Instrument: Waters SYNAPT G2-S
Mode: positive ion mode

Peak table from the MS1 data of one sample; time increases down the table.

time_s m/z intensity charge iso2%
208 300.087 8.5e3 - -
208 277.104 3.9e3 - -
208 235.131 3.6e3 - -
212 221.078 4.5e4 - -
212 235.169 3.5e4 1 -
212 181.086 3.1e4 - -
212 304.211 2.3e4 - -
212 135.081 1.8e4 - -
212 253.180 1.6e4 - -
212 243.061 1.2e4 - -
212 237.043 1.0e4 - -
212 177.127 9.7e3 - -
212 163.075 7.4e3 - -
212 217.158 4.6e3 - -
212 117.070 2.9e3 - -
216 346.222 1.8e4 1 -
216 336.143 1.1e4 - -
216 462.232 6.5e3 1 -
216 269.136 3.1e3 - -
221 332.243 2.5e4 - -
221 281.147 2.2e4 - -
221 267.121 1.4e4 - -
221 118.065 1.0e4 - -
221 219.099 7.6e3 - -
221 205.086 6.5e3 - -
221 162.055 5.2e3 - -
221 130.050 4.7e3 - -
221 129.067 3.0e3 - -
221 367.135 2.6e3 - -
221 316.212 2.6e3 - -
221 179.106 2.5e3 - -
224 272.185 1.3e4 - -
224 471.217 3.6e3 - -
228 302.196 2.5e4 - -
228 483.145 1.2e4 1 -
228 359.130 4.4e3 - -
228 304.157 3.8e3 1 -
228 328.212 3.0e3 - -
232 295.188 3.5e3 - -
232 207.101 3.0e3 1 -
236 383.130 1.6e4 1 -
236 131.050 7.4e3 - -
236 269.136 4.7e3 - -
236 241.069 3.8e3 - -
241 425.143 5.6e3 1 -
241 251.126 4.7e3 - -
241 481.130 3.2e3 - -
241 407.132 2.4e3 - -
244 354.226 3.9e3 - -
249 275.161 9.4e3 - -
249 235.169 3.3e3 - -
249 231.101 2.8e3 - -
252 265.104 9.8e3 - -
252 471.182 4.9e3 - -
256 197.081 2.6e4 - -
256 227.059 9.0e3 - -
256 333.130 6.9e3 - -
256 358.222 3.4e3 - -
256 364.060 2.8e3 - -
264 176.071 1.5e4 - -
269 293.146 3.3e5 1 2
269 271.165 1.6e5 1 2
269 130.050 3.2e4 1 -
269 254.139 2.1e4 - -
269 315.128 2.0e4 - -
269 147.077 1.8e4 - -
269 129.066 1.6e4 - -
269 328.211 1.3e4 1 -
269 125.096 1.2e4 - -
269 267.120 5.0e3 - -
269 253.154 4.7e3 - -
272 369.151 2.2e5 1 2
272 311.148 1.6e4 - -
272 385.121 7.8e3 - -
272 135.117 5.3e3 - -
272 184.057 5.0e3 - -
272 265.143 4.7e3 - -
272 221.077 4.5e3 - -
272 107.085 4.5e3 - -
272 193.121 4.4e3 - -
272 247.132 3.0e3 - -
272 275.127 2.4e3 - -
277 269.136 2.2e4 - -
277 429.172 1.6e4 - -
277 147.117 3.5e3 - -
277 175.112 3.0e3 - -
280 203.109 7.7e3 - -
284 285.184 1.9e4 - -
284 295.188 4.1e3 - -
284 235.132 2.3e3 - -
289 369.151 1.6e5 1 -
289 193.062 1.1e4 - -
289 311.148 1.0e4 - -
289 293.138 6.4e3 1 -
289 286.201 4.2e3 - -
289 135.117 3.4e3 - -
289 265.143 3.1e3 - -
289 431.122 2.9e3 - -
289 247.132 2.4e3 - -
292 328.211 8.9e3 - -
292 333.130 4.0e3 - -
297 121.065 9.0e3 - -
297 163.075 4.9e3 - -
305 330.227 7.4e4 - -
305 369.151 2.7e4 - -
305 137.988 3.3e3 1 -
305 391.134 3.1e3 - -
305 193.120 2.9e3 - -
308 303.086 1.9e5 1 -
308 267.120 5.7e4 1 -
308 501.098 5.0e4 1 -
308 325.068 1.2e4 - -
308 177.055 7.2e3 - -
308 209.117 6.2e3 - -
308 153.019 6.1e3 - -
308 283.085 4.3e3 - -
308 479.117 3.4e3 - -
308 289.102 3.0e3 - -
308 219.101 2.9e3 - -
308 151.076 2.4e3 - -
312 113.964 3.0e3 - -
312 181.086 3.0e3 - -
316 195.912 3.7e3 - -
320 191.070 7.5e3 - -
325 286.201 1.3e6 1 -
325 227.128 4.2e4 - -
325 249.110 7.8e3 - -
325 308.182 7.8e3 - -
325 297.167 2.9e3 - -
328 223.094 2.7e3 - -
333 330.227 3.0e4 - -
336 463.156 1.0e5 - -
336 151.075 3.1e4 - -
336 247.132 1.3e4 - -
336 265.142 5.1e3 - -
344 589.309 5.2e3 - -
344 407.167 2.8e3 - -
348 286.200 3.5e4 - -
348 345.188 7.5e3 - -
353 267.121 3.6e4 - -
353 328.211 1.2e4 - -
353 207.101 8.0e3 - -
353 303.086 7.6e3 - -
353 611.321 7.4e3 2 -
353 249.111 6.2e3 - -
353 203.107 3.4e3 - -
353 189.091 3.0e3 - -
353 221.116 2.6e3 - -
356 411.162 5.2e3 - -
361 107.086 1.7e4 - -
361 135.117 1.7e4 - -
361 118.065 6.9e3 - -
361 330.171 6.8e3 - -
361 298.201 4.3e3 - -
361 469.202 4.2e3 - -
361 137.060 4.1e3 - -
361 235.132 4.0e3 - -
361 193.120 4.0e3 - -
361 217.122 2.8e3 - -
361 247.132 2.8e3 - -
361 229.142 2.5e3 - -
365 330.227 1.2e5 1 4
365 372.237 1.5e4 - -
365 289.219 5.8e3 - -
365 165.091 5.1e3 - -
365 369.151 4.9e3 - -
368 253.143 5.4e4 - -
368 275.125 1.9e4 - -
368 123.117 1.1e4 - -
368 308.185 5.3e3 - -
368 455.187 5.2e3 - -
368 501.229 4.6e3 - -
368 322.201 3.5e3 - -
368 453.208 2.5e3 - -
373 310.201 1.7e6 1 -
373 145.065 5.8e4 - -
373 251.127 4.2e4 1 -
373 273.109 1.6e4 - -
373 115.054 1.3e4 - -
373 163.075 9.5e3 - -
373 402.284 7.7e3 - -
373 285.184 7.1e3 - -
373 117.070 6.1e3 - -
373 149.096 6.1e3 - -
373 131.085 5.1e3 - -
373 119.086 4.3e3 - -
373 507.255 4.0e3 - -
373 349.236 3.3e3 - -
377 300.216 6.0e5 1 -
377 457.202 6.3e4 - -
377 133.101 1.2e4 - -
377 237.110 1.1e4 - -
377 223.169 6.5e3 - -
377 263.126 6.2e3 - -
377 151.112 6.1e3 - -
377 161.096 4.7e3 - -
377 105.070 3.9e3 - -
377 205.159 3.9e3 - -
377 247.094 3.6e3 - -
377 137.096 3.5e3 - -
377 259.093 3.2e3 - -
377 173.133 2.9e3 - -
381 347.221 3.0e4 - -
381 329.211 1.9e4 - -
381 375.214 3.4e3 - -
381 281.135 3.4e3 - -
381 411.160 3.3e3 - -
381 269.189 2.8e3 - -
381 217.031 2.7e3 - -
381 287.200 2.6e3 - -
385 358.258 4.7e4 1 -
385 332.185 2.0e4 - -
385 412.283 1.1e4 - -
385 253.195 9.6e3 - -
385 271.205 8.9e3 1 -
385 121.101 8.5e3 - -
385 281.172 8.3e3 - -
385 505.238 6.6e3 - -
385 382.258 4.7e3 - -
385 396.271 4.2e3 - -
385 137.060 3.6e3 - -
385 235.132 2.9e3 - -
390 293.135 6.5e3 1 -
390 279.157 4.3e3 - -
390 265.179 4.0e3 - -
390 267.121 4.0e3 - -
390 199.021 3.9e3 - -
390 305.172 3.7e3 - -
390 354.227 3.5e3 - -
393 274.143 3.2e4 - -
393 344.242 2.0e4 - -
393 413.177 1.2e4 1 8
393 291.120 1.1e4 - -
393 296.125 1.0e4 - -
393 400.268 8.0e3 - -
393 235.169 5.8e3 - -
393 367.135 4.2e3 - -
393 231.136 4.0e3 - -
393 217.158 3.3e3 - -
393 295.188 2.9e3 - -
393 191.106 2.8e3 - -
397 302.232 1.1e6 - -
397 278.175 1.3e5 - -
397 293.172 6.9e4 - -
397 135.117 2.5e4 - -
397 265.140 9.4e3 - -
397 360.273 5.7e3 - -
397 135.081 5.4e3 - -
397 177.091 4.7e3 - -
397 291.156 4.6e3 - -
397 303.196 3.7e3 - -
397 147.117 3.2e3 - -
397 145.101 2.9e3 - -
397 109.101 2.8e3 - -
397 245.152 2.4e3 - -
402 279.193 9.9e4 - -
402 233.116 7.1e3 - -
402 439.193 4.4e3 - -
402 203.179 4.1e3 - -
402 163.075 3.5e3 - -
405 314.232 3.9e5 1 -
405 338.232 9.5e4 - -
405 356.242 8.1e4 1 -
405 204.086 4.0e4 - -
405 138.055 3.8e4 - -
405 295.151 3.1e4 - -
405 277.141 5.4e3 - -
405 299.199 4.2e3 - -
405 237.185 3.8e3 - -
405 219.138 2.7e3 - -
405 259.131 2.6e3 - -
405 159.117 2.5e3 - -
405 133.065 2.4e3 - -
410 151.075 1.8e4 - -
410 355.262 6.8e3 1 -
410 247.132 6.5e3 - -
410 589.297 4.1e3 - -
410 373.273 3.6e3 - -
410 371.257 2.7e3 - -
414 358.258 6.7e5 1 -
414 277.177 2.3e4 - -
414 357.278 1.1e4 1 -
414 591.312 1.1e4 - -
414 169.104 1.1e4 - -
414 412.283 8.3e3 - -
414 321.167 7.5e3 - -
414 453.172 7.4e3 - -
414 237.147 6.1e3 - -
414 161.133 5.6e3 - -
414 470.285 4.7e3 - -
414 179.143 3.5e3 - -
414 183.118 3.4e3 - -
414 219.174 3.0e3 - -
414 213.146 2.9e3 - -
414 337.252 2.6e3 - -
419 316.248 4.3e4 - -
419 322.140 1.6e4 - -
419 319.188 3.2e3 - -
422 328.248 6.8e4 1 -
422 209.117 5.4e4 - -
422 467.151 4.9e4 - -
422 441.208 3.0e4 - -
422 317.135 1.6e4 - -
422 311.144 1.2e4 - -
422 301.154 8.5e3 - -
422 265.178 6.9e3 - -
422 261.109 5.9e3 - -
422 251.127 5.6e3 - -
422 305.173 5.3e3 - -
422 189.164 3.2e3 - -
422 378.260 2.8e3 - -
422 329.173 2.6e3 - -
422 223.132 2.4e3 - -
426 314.172 1.3e5 - -
426 165.091 1.5e4 - -
426 340.247 1.4e4 - -
426 271.205 6.2e3 - -
426 287.125 3.7e3 - -
426 253.194 3.6e3 - -
426 317.210 2.9e3 - -
426 437.214 2.6e3 - -
430 414.299 2.0e4 - -
430 384.273 5.2e3 - -
430 432.309 4.3e3 - -
430 377.229 3.4e3 1 -
434 135.081 3.0e3 - -
434 287.200 3.0e3 - -
439 342.263 2.7e4 - -
439 380.276 2.3e4 - -
439 300.158 1.1e4 - -
439 591.311 7.8e3 - -
439 201.164 7.5e3 - -
439 275.161 6.4e3 - -
439 219.174 4.5e3 - -
439 358.282 2.8e3 - -
442 359.218 2.2e4 - -
442 289.141 5.8e3 - -
442 177.091 3.1e3 - -
447 359.182 2.6e4 - -
447 261.182 8.6e3 - -
447 319.189 7.6e3 - -
447 345.239 7.3e3 - -
447 301.179 7.0e3 - -
447 355.263 3.5e3 - -
447 285.145 3.3e3 - -
447 165.091 3.2e3 - -
447 333.203 3.0e3 - -
454 237.148 1.8e4 - -
454 309.203 5.5e3 - -
454 391.244 3.2e3 - -
459 449.250 4.4e3 1 -
459 493.275 3.0e3 1 -
462 209.117 3.5e4 - -
462 299.200 5.4e3 - -
462 335.219 3.6e3 - -
462 357.203 3.5e3 - -
462 329.172 2.6e3 - -
467 293.209 3.4e3 - -
467 367.208 2.5e3 - -
475 347.255 3.7e3 - -
479 304.299 6.4e4 - -
479 255.211 3.5e4 - -
479 337.235 6.4e3 - -
479 301.216 5.6e3 - -
482 285.203 3.2e3 - -
490 139.988 5.8e3 - -
490 115.964 2.4e3 - -
495 359.239 9.0e3 - -
495 332.331 8.2e3 1 -
510 289.154 1.2e4 - -
515 100.957 3.0e3 - -
518 365.135 4.0e4 - -
523 624.694 8.2e3 - -
523 667.402 4.9e3 - -
523 638.385 3.9e3 - -
523 630.354 3.8e3 - -
523 269.209 2.8e3 - -
526 335.125 4.4e4 - -
526 581.003 3.6e4 - -
526 551.318 2.8e4 1 -
526 351.098 1.9e4 - -
526 585.993 1.9e4 3 -
526 536.642 1.3e4 3 -
526 600.669 1.3e4 - -
526 610.019 1.3e4 - -
526 793.470 7.5e3 1 -
526 801.457 3.6e3 - -
531 683.404 5.8e4 2 -
531 705.418 5.5e4 - -
531 661.392 3.3e4 1 -
531 301.141 3.0e4 - -
531 749.444 1.6e4 2 -
531 478.276 1.5e4 - -
531 507.293 1.5e4 3 -
531 521.967 8.7e3 3 -
531 771.458 5.9e3 - -
531 757.931 5.7e3 - -
531 527.292 3.1e3 - -
531 520.315 2.9e3 - -
535 617.366 3.0e4 - -
